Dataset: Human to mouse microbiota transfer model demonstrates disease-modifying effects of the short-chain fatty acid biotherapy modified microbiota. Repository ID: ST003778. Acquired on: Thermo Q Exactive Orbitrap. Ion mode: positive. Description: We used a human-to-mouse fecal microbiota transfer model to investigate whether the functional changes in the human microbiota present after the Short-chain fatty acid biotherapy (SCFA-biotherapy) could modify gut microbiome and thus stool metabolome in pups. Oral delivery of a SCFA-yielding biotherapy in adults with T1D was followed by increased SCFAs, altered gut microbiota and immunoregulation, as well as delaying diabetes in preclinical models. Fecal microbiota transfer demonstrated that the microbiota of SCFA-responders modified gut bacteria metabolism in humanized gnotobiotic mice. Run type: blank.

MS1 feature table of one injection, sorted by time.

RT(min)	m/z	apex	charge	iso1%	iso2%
6.54	424.8654	1.6e5	-	-	-
6.59	241.1666	1.7e5	-	-	-
6.59	358.9189	1.6e5	-	-	-
6.59	442.9020	8.9e4	-	-	-
6.64	166.0894	1.1e5	-	-	-
6.65	548.8668	2.5e5	-	-	-
6.67	131.1627	1.0e5	-	-	-
6.83	103.0868	3.5e5	-	-	-
6.83	119.0819	3.3e5	-	-	-
6.83	188.0713	8.7e4	-	-	-
6.85	165.0552	9.7e4	-	-	-
6.85	359.8884	8.7e4	-	-	-
6.93	292.8768	1.6e5	-	-	-
7.00	103.0868	2.2e5	-	-	-
7.14	119.0819	2.5e5	-	-	-
7.17	122.0719	1.8e5	-	-	-
7.22	319.8954	2.0e5	-	-	-
7.30	226.9052	1.3e5	-	-	-
7.32	234.1857	2.1e5	-	-	-
7.33	90.0551	8.6e4	-	-	-
7.37	167.0932	1.0e5	-	-	-
7.41	124.0873	3.6e5	-	-	-
7.41	128.0821	3.1e5	-	-	-
7.41	144.0771	2.9e5	-	-	-
7.41	127.0869	2.6e5	-	-	-
7.41	117.0661	2.1e5	-	-	-
7.41	106.9718	2.0e5	-	-	-
7.41	126.1029	1.9e5	-	-	-
7.41	142.0980	1.9e5	-	-	-
7.41	107.9670	1.8e5	-	-	-
7.41	133.0608	1.1e5	-	-	-
7.41	153.1139	1.0e5	-	-	-
7.41	165.1136	1.0e5	-	-	-
7.41	178.1090	9.6e4	-	-	-
7.41	126.0665	9.5e4	-	-	-
7.41	275.1759	8.8e4	-	-	-
7.43	98.0714	2.5e5	-	-	-
7.43	99.0554	1.8e5	-	-	-
7.43	149.0826	1.2e5	-	-	-
7.43	370.2344	1.0e5	-	-	-
7.45	238.1445	1.9e5	-	-	-
7.45	129.9572	1.2e5	-	-	-
7.45	240.1329	1.1e5	-	-	-
7.46	147.9597	1.2e5	-	-	-
7.46	181.1230	9.2e4	-	-	-
7.48	125.0824	1.6e5	-	-	-
7.48	344.2275	1.5e5	-	-	-
7.48	243.2070	1.3e5	-	-	-
7.48	163.0982	1.3e5	-	-	-
7.48	169.0725	1.2e5	-	-	-
7.48	125.1076	8.7e4	-	-	-
7.49	241.1552	4.2e5	-	-	-
7.49	332.1866	1.3e5	-	-	-
7.49	125.0712	1.2e5	-	-	-
7.51	140.0822	3.6e5	-	-	-
7.51	110.0715	3.5e5	-	-	-
7.51	272.2590	3.3e5	-	-	-
7.51	316.1889	3.0e5	-	-	-
7.51	256.1772	1.9e5	-	-	-
7.51	167.1071	1.5e5	-	-	-
7.51	130.0614	1.1e5	-	-	-
7.52	215.1758	2.4e5	-	-	-
7.52	365.2077	2.3e5	-	-	-
7.52	237.9114	2.2e5	-	-	-
7.52	105.9539	1.9e5	-	-	-
7.54	257.1501	4.5e5	-	-	-
7.54	130.9668	3.7e5	-	-	-
7.54	388.1979	2.9e5	-	-	-
7.54	212.1498	2.2e5	-	-	-
7.54	262.1445	2.0e5	-	-	-
7.54	150.0270	1.9e5	-	-	-
7.54	132.9650	1.8e5	-	-	-
7.54	137.0713	1.5e5	-	-	-
7.55	288.1451	3.1e5	-	-	-
7.55	278.2131	2.9e5	-	-	-
7.57	151.0331	3.6e5	-	-	-
7.62	142.0866	4.5e5	-	-	-
7.62	92.0422	4.4e5	-	-	-
7.62	170.1290	3.9e5	-	-	-
7.63	497.3386	4.4e5	-	-	-
7.65	461.8576	4.4e5	-	-	-
7.65	111.0442	4.1e5	-	-	-
7.66	144.0658	3.9e5	-	-	-
7.69	412.3226	3.9e5	-	-	-
7.69	257.1501	3.2e5	-	-	-
7.69	130.9668	2.9e5	-	-	-
7.71	365.2067	1.6e5	-	-	-
7.71	137.0713	1.3e5	-	-	-
7.72	220.1701	4.3e5	-	-	-
7.72	168.0660	1.8e5	-	-	-
7.72	99.0554	1.3e5	-	-	-
7.74	200.0925	1.2e5	-	-	-
7.74	358.8933	1.2e5	-	-	-
7.74	243.1705	8.8e4	-	-	-
7.75	137.0461	9.8e4	-	-	-
7.77	121.0399	3.2e5	-	-	-
7.77	233.9153	3.0e5	-	-	-
7.77	145.0764	1.6e5	-	-	-
7.77	357.2832	1.1e5	-	-	-
7.77	172.1701	1.0e5	-	-	-
7.77	153.1027	8.9e4	-	-	-
7.79	143.0818	1.1e5	-	-	-
7.82	100.0394	9.9e4	-	-	-
7.83	138.1155	2.1e5	-	-	-
7.83	319.8960	1.4e5	-	-	-
7.83	453.4497	1.0e5	-	-	-
7.83	209.1547	9.9e4	-	-	-
7.83	738.8123	9.8e4	-	-	-
7.83	140.0709	9.3e4	-	-	-
7.85	166.0891	1.9e5	-	-	-
7.85	182.1028	9.4e4	-	-	-
7.87	161.0968	2.5e5	-	-	-
7.87	182.1658	1.4e5	-	-	-
7.87	255.0979	1.3e5	-	-	-
7.87	201.1030	1.0e5	-	-	-
7.88	379.2381	1.6e5	-	-	-
7.88	372.3110	1.4e5	-	-	-
7.88	188.0712	9.7e4	-	-	-
7.88	227.1994	9.2e4	-	-	-
7.88	215.1226	8.9e4	-	-	-
7.90	250.8924	1.8e5	-	-	-
7.90	209.1400	1.4e5	-	-	-
7.90	155.1070	9.5e4	-	-	-
7.90	362.0233	9.2e4	-	-	-
7.91	232.1699	1.8e5	-	-	-
7.93	131.0568	1.2e5	-	-	-
7.93	86.0601	9.5e4	-	-	-
7.94	199.1450	3.6e5	-	-	-
7.94	295.1774	1.2e5	-	-	-
7.94	174.1606	1.1e5	-	-	-
7.96	340.3157	1.2e5	-	-	-
7.99	285.1904	2.7e5	-	-	-
8.01	304.2486	1.2e5	-	-	-
8.02	338.1393	3.1e5	1	24	-
8.02	229.1553	1.1e5	-	-	-
8.02	210.1241	8.9e4	-	-	-
8.04	88.0758	2.4e5	-	-	-
8.04	309.1572	1.2e5	-	-	-
8.04	199.1700	1.1e5	-	-	-
8.04	209.1027	1.0e5	-	-	-
8.04	170.1405	9.3e4	-	-	-
8.04	224.1542	9.3e4	-	-	-
8.05	235.0813	4.5e5	-	-	-
8.05	340.2264	2.3e5	-	-	-
8.05	394.1612	1.1e5	-	-	-
8.05	90.0551	1.1e5	-	-	-
8.05	202.1303	9.1e4	-	-	-
8.07	509.1444	1.4e5	-	-	-
8.07	551.1372	1.3e5	-	-	-
8.07	395.2160	1.3e5	-	-	-
8.07	332.1866	9.5e4	-	-	-
8.07	203.1397	9.4e4	-	-	-
8.07	256.1401	9.4e4	-	-	-
8.09	193.0957	2.1e5	-	-	-
8.09	212.1389	1.0e5	-	-	-
8.10	163.1333	1.3e5	-	-	-
8.10	635.1180	1.3e5	-	-	-
8.10	425.1610	1.2e5	-	-	-
8.10	228.2326	1.1e5	-	-	-
8.10	293.1611	1.1e5	-	-	-
8.10	275.1752	9.4e4	-	-	-
8.10	253.1555	9.2e4	-	-	-
8.12	401.2479	1.5e5	-	-	-
8.12	677.3780	1.4e5	-	-	-
8.12	166.9754	9.9e4	-	-	-
8.13	212.1763	1.4e5	-	-	-
8.13	637.8890	1.3e5	-	-	-
8.13	467.1518	1.2e5	-	-	-
8.13	252.1093	9.2e4	-	-	-
8.13	660.3711	8.9e4	-	-	-
8.13	445.1653	8.9e4	-	-	-
8.15	281.1899	4.3e5	2	47	-
8.15	340.3032	2.4e5	-	-	-
8.15	290.1954	1.7e5	-	-	-
8.15	202.1191	1.0e5	-	-	-
8.15	236.1132	1.0e5	-	-	-
8.15	240.1331	9.8e4	-	-	-
8.15	604.1179	9.1e4	-	-	-
8.15	171.1204	9.0e4	-	-	-
8.16	236.0732	3.1e5	-	-	-
8.16	435.7318	2.2e5	2	55	-
8.16	436.1529	2.2e5	2	51	-
8.16	340.2038	1.6e5	-	-	-
8.16	212.0681	1.5e5	-	-	-
8.16	246.1341	1.5e5	-	-	-
8.16	153.8498	9.1e4	-	-	-
8.16	593.1261	8.8e4	-	-	-
8.16	221.1175	8.6e4	-	-	-
8.18	349.2649	3.0e5	-	-	-
8.18	721.3686	2.0e5	1	74	-
8.18	383.1701	1.6e5	-	-	-
8.18	653.3605	1.5e5	-	-	-
8.18	619.4092	1.5e5	-	-	-
8.18	593.6282	1.2e5	-	-	-
8.18	319.1400	1.0e5	-	-	-
8.18	520.1358	1.0e5	-	-	-
8.18	362.0233	9.5e4	-	-	-
8.18	130.9582	9.0e4	-	-	-
8.18	195.0660	8.9e4	-	-	-
8.18	646.1080	8.8e4	-	-	-
